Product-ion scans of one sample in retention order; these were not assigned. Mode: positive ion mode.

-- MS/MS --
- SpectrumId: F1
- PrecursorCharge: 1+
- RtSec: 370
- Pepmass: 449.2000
154.9419 <22>
155.0102 <6>
172.9524 <76>
190.9622 <25>
210.9680 <31>
228.9783 <42>
246.9883 <6>
278.2842 <14>
348.9650 <4>
371.8792 <5>
393.1734 <7>
431.1873 <13>
449.1979 <100>

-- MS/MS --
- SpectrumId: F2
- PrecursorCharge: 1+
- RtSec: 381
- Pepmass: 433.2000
136.9314 <8>
154.9419 <25>
172.9524 <100>
190.9628 <32>
192.9582 <7>
210.9685 <7>
377.1785 <5>
415.1953 <7>
433.2033 <96>

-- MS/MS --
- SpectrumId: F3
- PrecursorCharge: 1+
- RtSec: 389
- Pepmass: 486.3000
120.9661 <7>
145.9979 <7>
176.9925 <41>
425.2429 <11>
443.2540 <100>
444.2584 <10>
486.2990 <11>

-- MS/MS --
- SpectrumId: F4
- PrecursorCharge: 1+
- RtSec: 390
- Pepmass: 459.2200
136.9315 <6>
154.9417 <31>
172.9526 <89>
190.9622 <24>
210.9687 <10>
228.9793 <5>
441.2102 <23>
459.2173 <100>

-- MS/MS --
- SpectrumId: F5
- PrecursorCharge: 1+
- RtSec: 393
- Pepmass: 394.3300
155.0106 <12>
187.0059 <3>
203.2369 <2>
225.0032 <2>
248.0484 <3>
335.1661 <20>
353.1783 <14>
371.1538 <6>
394.3293 <100>

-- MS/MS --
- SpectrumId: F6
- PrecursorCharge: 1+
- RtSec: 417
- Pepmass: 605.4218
86.0967 <9>
104.1066 <11>
172.9530 <8>
184.0744 <9>
236.8528 <7>
248.9429 <6>
322.0119 <6>
349.2868 <7>
459.2216 <8>
477.2306 <10>
534.2516 <12>
605.4250 <100>

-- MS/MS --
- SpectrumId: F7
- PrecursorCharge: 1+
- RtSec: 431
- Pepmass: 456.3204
115.0363 <8>
169.0262 <3>
185.1803 <2>
199.0738 <2>
321.2766 <48>
322.2786 <3>
383.1669 <3>
456.3211 <100>

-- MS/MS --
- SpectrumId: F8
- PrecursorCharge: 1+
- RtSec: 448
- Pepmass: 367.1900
116.9718 <48>
116.9846 <20>
131.0003 <22>
143.0000 <13>
145.0165 <25>
157.0160 <19>
158.9954 <35>
170.9956 <16>
173.0110 <63>
174.9900 <79>
177.0056 <47>
181.0521 <18>
185.0109 <8>
187.0264 <19>
189.0057 <84>
191.0210 <23>
199.0257 <8>
203.0214 <16>
285.1365 <16>
303.1465 <100>
321.1571 <70>
339.1675 <23>

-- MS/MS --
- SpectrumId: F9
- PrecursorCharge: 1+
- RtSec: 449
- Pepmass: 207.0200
115.9642 <100>
116.9723 <6>
133.9747 <41>
156.9910 <6>
165.9909 <6>
184.0016 <12>

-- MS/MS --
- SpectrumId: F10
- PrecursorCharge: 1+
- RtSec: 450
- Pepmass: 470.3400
213.0890 <4>
321.2765 <46>
470.3368 <100>

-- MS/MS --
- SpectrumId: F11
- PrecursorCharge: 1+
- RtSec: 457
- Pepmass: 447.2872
98.9842 <39>
155.0105 <70>
183.0419 <100>
186.9686 <16>

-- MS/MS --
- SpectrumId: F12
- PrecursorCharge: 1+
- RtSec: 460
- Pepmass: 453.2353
62.9822 <35>
124.9378 <19>
156.9638 <34>
196.9948 <7>
421.2092 <67>
422.2112 <7>
453.2358 <100>

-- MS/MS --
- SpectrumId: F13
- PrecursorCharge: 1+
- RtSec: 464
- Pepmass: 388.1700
132.9957 <9>
142.9799 <28>
156.9960 <20>
171.0116 <27>
176.9860 <48>
183.0115 <11>
184.9906 <9>
185.0273 <9>
187.0064 <22>
188.9864 <11>
191.0012 <100>
192.9973 <20>
193.0309 <10>
203.0014 <12>
205.0171 <12>
211.0069 <12>
213.0223 <21>
217.0166 <22>
225.0224 <11>
251.0363 <18>
253.0529 <10>
388.1656 <33>

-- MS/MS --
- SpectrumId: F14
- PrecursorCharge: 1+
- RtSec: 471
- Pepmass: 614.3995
55.9349 <9>
72.9374 <6>
90.9477 <8>
129.9711 <5>
131.9868 <4>
151.9769 <8>
165.9709 <8>
183.9819 <7>
251.0721 <4>
255.0673 <5>
256.0764 <4>
269.0830 <4>
275.0722 <15>
277.0884 <18>
278.0959 <12>
291.1041 <8>
295.0982 <8>
330.1283 <5>
332.1428 <14>
334.1590 <100>
335.1630 <16>
375.1865 <4>

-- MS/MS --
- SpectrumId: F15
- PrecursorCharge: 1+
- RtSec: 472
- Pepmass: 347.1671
68.9430 <11>
69.0702 <5>
82.9240 <4>
84.9376 <6>
102.9479 <9>
118.9439 <6>
207.8223 <5>
225.0578 <11>
251.0745 <8>
255.0682 <8>
257.0470 <7>
263.0727 <12>
265.0881 <9>
269.0852 <6>
287.0581 <6>
295.0628 <11>
327.1473 <5>
329.1555 <6>
347.1670 <100>

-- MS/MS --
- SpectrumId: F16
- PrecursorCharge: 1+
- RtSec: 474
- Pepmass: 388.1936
140.9847 <6>
155.0001 <6>
157.0158 <10>
169.0159 <10>
170.9953 <8>
174.9900 <31>
176.9858 <9>
185.0108 <18>
189.0059 <62>
191.0009 <28>
199.0256 <10>
201.0222 <7>
203.0208 <22>
205.0160 <8>
213.0416 <7>
263.0753 <14>
295.0629 <6>
347.1683 <100>
348.1701 <11>
379.1576 <69>
380.1621 <10>
388.1911 <21>

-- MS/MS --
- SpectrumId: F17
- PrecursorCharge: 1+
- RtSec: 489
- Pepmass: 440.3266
158.0341 <20>
200.1621 <2>
301.0671 <1>
305.2806 <8>
440.3266 <100>

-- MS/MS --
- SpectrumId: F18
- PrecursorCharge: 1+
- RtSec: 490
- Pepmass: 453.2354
62.9823 <35>
124.9379 <13>
156.9643 <24>
196.9954 <5>
274.1721 <3>
421.2083 <61>
422.2125 <6>
453.2359 <100>

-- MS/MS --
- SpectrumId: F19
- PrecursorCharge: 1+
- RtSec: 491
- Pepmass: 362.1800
57.0705 <4>
157.0160 <7>
184.0735 <26>
189.0060 <6>
240.0079 <5>
290.9593 <6>
339.1621 <100>
340.1647 <8>

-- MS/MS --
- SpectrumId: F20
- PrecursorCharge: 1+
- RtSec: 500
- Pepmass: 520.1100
59.9993 <17>
82.9407 <18>
104.1069 <47>
131.8791 <22>
174.9906 <30>
184.0736 <100>
185.0110 <43>
187.0051 <22>
189.0057 <91>
199.0265 <24>
203.0220 <83>
205.0175 <27>
321.9776 <22>
339.1867 <31>
497.0912 <38>

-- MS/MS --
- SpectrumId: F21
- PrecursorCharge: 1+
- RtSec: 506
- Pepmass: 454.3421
108.1435 <2>
172.0495 <18>
257.1083 <3>
305.2819 <13>
422.0589 <2>
454.3420 <100>

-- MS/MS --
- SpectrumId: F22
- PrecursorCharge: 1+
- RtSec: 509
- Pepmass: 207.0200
115.9642 <100>
116.9722 <7>
133.9748 <40>
156.9909 <6>
165.9911 <6>
184.0018 <12>

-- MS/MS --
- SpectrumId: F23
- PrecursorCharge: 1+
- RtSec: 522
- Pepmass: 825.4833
58.0654 <4>
104.1070 <68>
146.9836 <4>
184.0735 <31>
258.7427 <4>
305.9802 <100>
387.1510 <4>
410.4168 <6>
459.4538 <5>
603.2073 <4>
644.2864 <4>
780.2174 <5>

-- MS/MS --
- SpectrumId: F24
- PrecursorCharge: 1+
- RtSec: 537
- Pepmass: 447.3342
86.0965 <13>
184.0735 <100>
187.0365 <14>

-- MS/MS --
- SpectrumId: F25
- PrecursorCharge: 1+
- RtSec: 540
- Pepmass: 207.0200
115.9641 <100>
116.9722 <6>
133.9747 <41>
156.9908 <6>
165.9910 <7>
184.0016 <12>

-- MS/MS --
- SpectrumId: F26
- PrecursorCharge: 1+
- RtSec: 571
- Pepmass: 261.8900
50.0115 <82>
64.9975 <81>
70.1015 <91>
108.0215 <98>
121.9712 <98>
132.0508 <98>
141.9923 <97>
142.9013 <98>
174.9279 <100>

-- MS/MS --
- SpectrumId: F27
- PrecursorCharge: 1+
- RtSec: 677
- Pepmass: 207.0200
115.9641 <100>
116.9722 <5>
133.9747 <36>
156.9907 <7>
165.1137 <6>
165.9912 <6>
184.0021 <11>

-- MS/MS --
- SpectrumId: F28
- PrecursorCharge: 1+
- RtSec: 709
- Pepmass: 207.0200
115.9641 <100>
116.9721 <6>
133.9746 <39>
156.9907 <6>
165.9910 <6>
184.0015 <10>

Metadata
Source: Mus musculus
MS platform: Q Exactive
Method: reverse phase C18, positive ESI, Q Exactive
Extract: methanol-water (1:1)
Material: caecum
Dataset: ABX 3D Mouse Plates 1-16
Keywords: 3DMouse
MassIVE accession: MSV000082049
